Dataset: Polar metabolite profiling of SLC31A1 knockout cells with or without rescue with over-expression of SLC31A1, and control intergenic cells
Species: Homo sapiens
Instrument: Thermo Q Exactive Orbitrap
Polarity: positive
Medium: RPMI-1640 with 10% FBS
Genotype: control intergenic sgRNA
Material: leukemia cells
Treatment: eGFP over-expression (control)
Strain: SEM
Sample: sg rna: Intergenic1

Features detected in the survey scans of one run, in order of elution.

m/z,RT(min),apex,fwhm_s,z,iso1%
195.088,4.27,3.5e5,6,-,-
141.102,4.27,3.1e5,10,-,-
244.119,4.27,3.0e5,10,-,-
134.117,4.27,2.9e5,25,-,-
142.061,4.27,2.9e5,13,-,-
376.259,4.27,2.9e5,17,-,-
203.103,4.27,2.8e5,52,-,-
194.092,4.27,2.4e5,8,-,-
153.102,4.27,2.4e5,8,-,-
204.087,4.27,2.4e5,8,-,-
349.031,4.27,2.4e5,8,-,-
200.092,4.27,2.4e5,22,-,-
168.149,4.27,2.2e5,107,-,-
241.027,4.27,2.1e5,27,-,-
219.134,4.27,1.6e5,35,-,-
164.092,4.29,7.9e5,24,-,-
363.027,4.29,2.0e5,73,-,-
144.079,4.29,1.5e5,21,-,-
143.076,4.32,1.9e5,19,-,-
158.038,4.35,2.2e5,14,-,-
136.066,4.37,1.5e5,14,-,-
98.071,4.40,1.4e6,6,-,-
137.059,4.40,5.5e5,16,-,-
107.060,4.40,3.6e5,29,-,-
143.087,4.40,1.9e5,17,-,-
222.122,4.40,1.5e5,89,-,-
228.159,4.43,1.1e6,6,-,-
457.201,4.43,6.6e5,29,1,17
112.039,4.43,4.9e5,16,-,-
146.117,4.43,3.8e5,30,-,-
86.096,4.43,3.2e5,6,-,-
193.108,4.43,2.8e5,8,-,-
187.071,4.43,2.7e5,17,-,-
262.201,4.43,2.4e5,16,-,-
136.056,4.43,1.7e5,13,-,-
842.953,4.43,1.5e5,32,-,-
172.097,4.43,1.5e5,41,-,-
184.206,4.45,3.5e5,35,-,-
520.509,4.48,3.9e5,17,1,38
338.341,4.51,5.7e5,67,-,-
246.114,4.51,3.4e5,78,-,-
449.968,4.51,3.3e5,51,-,-
218.139,4.53,1.2e6,32,1,11
85.076,4.53,7.4e5,6,-,-
247.115,4.53,4.2e5,21,-,-
491.983,4.56,5.2e5,92,-,-
114.069,4.56,2.2e5,19,-,-
117.089,4.56,1.7e5,16,-,-
115.086,4.58,7.4e5,11,-,-
173.092,4.58,6.8e5,24,-,-
114.070,4.58,3.3e5,14,-,-
166.072,4.58,2.1e5,16,-,-
186.076,4.58,1.9e5,25,-,-
115.063,4.61,4.6e5,16,-,-
129.071,4.61,2.2e5,16,-,-
356.162,4.61,1.7e5,14,-,-
124.087,4.64,1.6e6,14,-,-
869.945,4.64,4.2e5,97,1,47
118.082,4.64,3.1e5,17,-,-
130.063,4.64,2.5e5,14,-,-
817.933,4.64,2.0e5,46,-,-
233.039,4.64,1.9e5,16,-,-
202.090,4.64,1.5e5,56,-,-
155.062,4.66,4.1e5,14,-,-
114.062,4.66,2.6e5,11,-,-
129.061,4.66,2.0e5,11,-,-
258.170,4.69,3.2e5,24,-,-
201.087,4.74,1.7e6,60,-,-
414.029,4.74,1.8e5,35,-,-
241.154,4.77,1.1e6,37,1,15
481.048,4.80,1.5e5,10,-,-
73.076,4.82,2.4e6,6,-,-
121.084,4.82,1.8e6,8,-,-
255.043,4.82,1.1e6,6,-,-
237.087,4.88,2.4e5,17,-,-
352.018,4.88,1.8e5,78,-,-
182.094,4.90,4.0e5,24,-,-
108.044,4.90,3.1e5,19,-,-
187.108,4.90,2.3e5,30,-,-
192.138,4.90,1.9e5,16,-,-
140.082,4.93,3.3e5,17,-,-
87.092,4.93,3.0e5,13,-,-
120.075,4.93,1.9e5,30,-,-
140.143,4.96,3.2e5,19,-,-
200.176,4.96,2.9e5,14,-,-
162.076,4.98,1.2e6,24,1,9
107.049,4.98,3.2e5,25,-,-
199.116,5.01,5.1e5,25,-,-
176.107,5.01,3.9e5,25,-,-
149.060,5.03,8.2e5,22,-,-
140.079,5.03,6.1e5,24,-,-
190.086,5.03,5.9e5,24,-,-
152.107,5.03,5.4e5,24,-,-
176.105,5.03,5.4e5,21,-,-
114.073,5.03,4.1e5,22,-,-
129.099,5.03,2.6e5,19,-,-
176.175,5.03,1.6e5,19,-,-
103.054,5.06,1.8e6,24,1,11
118.065,5.06,1.5e6,22,1,10
207.113,5.06,5.7e5,25,-,-
144.081,5.06,5.5e5,24,-,-
158.090,5.06,5.3e5,22,-,-
196.121,5.06,2.6e5,75,-,-
121.078,5.06,1.7e5,21,-,-
131.049,5.09,5.3e5,24,-,-
176.121,5.09,5.0e5,24,-,-
166.094,5.09,4.9e5,25,-,-
120.085,5.09,3.8e5,25,1,16
176.120,5.09,3.5e5,25,-,-
166.092,5.09,3.3e5,27,-,-
129.110,5.09,3.2e5,24,-,-
169.084,5.09,3.0e5,27,-,-
120.084,5.09,2.7e5,22,-,-
167.083,5.09,2.6e5,21,-,-
176.103,5.09,2.2e5,17,-,-
129.109,5.09,2.0e5,25,-,-
217.140,5.11,7.3e5,25,-,-
168.090,5.11,2.6e5,19,-,-
134.071,5.11,2.5e5,16,-,-
174.107,5.11,2.5e5,24,-,-
166.142,5.11,1.5e5,22,-,-
123.080,5.14,9.6e5,14,-,-
166.079,5.14,4.1e5,19,-,-
178.118,5.14,2.9e5,27,-,-
128.107,5.14,2.5e5,17,-,-
176.124,5.14,2.4e5,24,-,-
120.087,5.14,1.7e5,24,-,-
98.096,5.14,1.7e5,16,-,-
152.082,5.17,1.0e6,17,1,9
120.102,5.17,4.4e5,13,-,-
142.061,5.17,2.8e5,21,-,-
82.052,5.17,2.0e5,17,-,-
158.124,5.19,2.2e5,19,-,-
413.983,5.22,3.7e5,60,-,-
195.076,5.22,3.0e5,24,-,-
413.969,5.22,1.8e5,44,-,-
274.201,5.25,7.6e5,32,-,-
182.190,5.25,3.9e5,24,1,18
334.222,5.27,2.1e5,37,-,-
139.119,5.30,1.8e6,5,-,-
202.071,5.30,3.2e5,32,-,-
92.110,5.30,3.1e5,8,-,-
133.105,5.38,1.6e6,6,-,-
243.061,5.38,1.9e5,30,-,-
255.043,5.41,7.8e5,6,-,-
378.969,5.43,6.4e5,71,-,-
155.062,5.43,3.3e5,17,-,-
89.997,5.43,2.5e5,51,-,-
89.995,5.43,2.0e5,75,-,-
245.095,5.46,4.2e5,78,-,-
98.071,5.48,2.1e6,6,-,-
73.076,5.48,1.8e6,6,-,-
111.092,5.48,1.3e6,6,-,-
146.165,5.48,1.1e6,6,-,-
184.073,5.48,5.9e5,6,-,-
534.953,5.48,5.5e5,75,1,24
85.076,5.48,5.5e5,8,-,-
126.102,5.48,5.1e5,8,-,-
151.098,5.48,4.9e5,8,-,-
234.134,5.48,4.4e5,10,-,-
393.286,5.48,4.3e5,13,-,-
87.092,5.48,4.3e5,6,-,-
139.098,5.48,3.3e5,14,-,-
364.990,5.48,3.3e5,16,-,-
179.093,5.48,2.6e5,8,-,-
493.926,5.48,2.5e5,75,-,-
138.102,5.48,2.4e5,11,-,-
149.082,5.48,2.4e5,5,-,-
365.998,5.48,2.3e5,10,-,-
367.005,5.48,2.0e5,13,-,-
150.103,5.48,2.0e5,29,-,-
198.087,5.51,1.8e6,11,1,9
215.066,5.54,1.6e6,21,-,-
398.977,5.54,1.2e6,8,1,17
403.005,5.54,6.3e5,10,1,13
160.042,5.54,5.8e5,8,-,-
199.983,5.54,5.4e5,94,-,-
183.076,5.54,5.3e5,11,-,-
304.051,5.54,5.0e5,79,-,-
335.006,5.54,4.0e5,10,-,-
338.019,5.54,3.4e5,11,-,-
103.955,5.54,2.7e5,22,-,-
215.103,5.54,2.0e5,30,-,-
152.070,5.54,1.6e5,25,-,-
233.039,5.54,1.6e5,13,-,-
345.087,5.56,1.9e6,16,1,27
132.107,5.56,1.6e6,40,-,-
86.060,5.56,6.1e5,30,-,-
206.066,5.56,4.4e5,10,-,-
185.056,5.56,3.9e5,11,-,-
146.081,5.56,3.2e5,11,-,-
112.052,5.56,2.8e5,10,-,-
155.045,5.56,2.8e5,10,-,-
226.132,5.56,2.6e5,8,-,-
294.155,5.56,2.5e5,14,-,-
528.074,5.56,2.2e5,13,-,-
197.092,5.56,2.0e5,16,-,-
212.103,5.56,1.7e5,14,-,-
109.040,5.56,1.7e5,10,-,-
160.060,5.56,1.6e5,17,-,-
